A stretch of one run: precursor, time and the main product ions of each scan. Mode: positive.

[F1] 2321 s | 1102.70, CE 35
strong (>30%): 665.25 666.23 1084.69
medium (5-30%): 339.08 485.34 486.21 607.18 608.26 647.27 648.21 892.39 893.30 1044.40 1083.79

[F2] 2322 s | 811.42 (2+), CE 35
strong (>30%): 666.02 680.13 736.25 737.00
medium (5-30%): 667.00 680.99 722.73 728.03 788.08 788.80 1065.30 1164.51 1165.48 1222.50

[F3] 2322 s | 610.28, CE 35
strong (>30%): 397.18 448.16
medium (5-30%): 195.10 236.15 365.22 368.17 398.28 436.14 449.15 577.21 578.26
weak (<5%): 174.21 366.20 592.19

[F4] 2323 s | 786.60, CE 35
strong (>30%): 504.44 522.35 645.12 679.81
medium (5-30%): 341.19 378.95 523.27 534.96 601.33 601.98 609.32 614.84 688.39 770.44

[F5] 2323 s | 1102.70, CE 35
strong (>30%): 665.21 666.27 1084.52
medium (5-30%): 339.07 485.25 486.22 607.22 608.35 647.22 648.19 892.24 893.19 1044.34 1083.42

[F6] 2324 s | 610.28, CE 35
strong (>30%): 397.20 448.13
medium (5-30%): 195.18 236.19 365.23 366.18 368.14 398.20 436.29 449.16 577.21 578.33
weak (<5%): 174.21 437.24

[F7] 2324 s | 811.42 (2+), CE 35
strong (>30%): 680.41 736.97
medium (5-30%): 665.73 666.53 679.70 722.67 727.97 736.22 788.23 793.65 1066.46 1164.55 1165.44 1222.50

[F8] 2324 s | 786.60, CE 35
strong (>30%): 504.48 522.31
medium (5-30%): 315.23 373.15 392.35 572.25 602.66 644.83 645.82 665.61 673.37 726.33 746.84 768.58

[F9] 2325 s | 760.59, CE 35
strong (>30%): 476.39 506.48 524.36 534.11 619.52
medium (5-30%): 312.71 478.34 504.75 548.41 567.36 575.67 577.07 662.50 728.48

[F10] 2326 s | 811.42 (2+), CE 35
strong (>30%): 680.08 736.58
medium (5-30%): 666.07 680.92 722.64 737.46 788.01 793.12 1065.37 1066.42 1164.45 1165.51 1221.47 1222.53

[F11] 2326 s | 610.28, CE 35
strong (>30%): 397.16 448.20
medium (5-30%): 195.09 236.25 365.23 368.11 398.20 436.06 449.27 577.22 578.33
weak (<5%): 174.20 224.13 366.22

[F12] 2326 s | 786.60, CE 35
strong (>30%): 504.25 522.51 603.40 646.27
medium (5-30%): 502.48 505.56 601.05 613.36 624.23 645.21 676.03 688.69 753.87 768.32

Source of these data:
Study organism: Spinacia oleracea
Mass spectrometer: LTQ-FT (Thermo Fisher Scientific)
Run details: treatment: UV cut film; organism: Spinacia oleracea; cultivar: Nihon
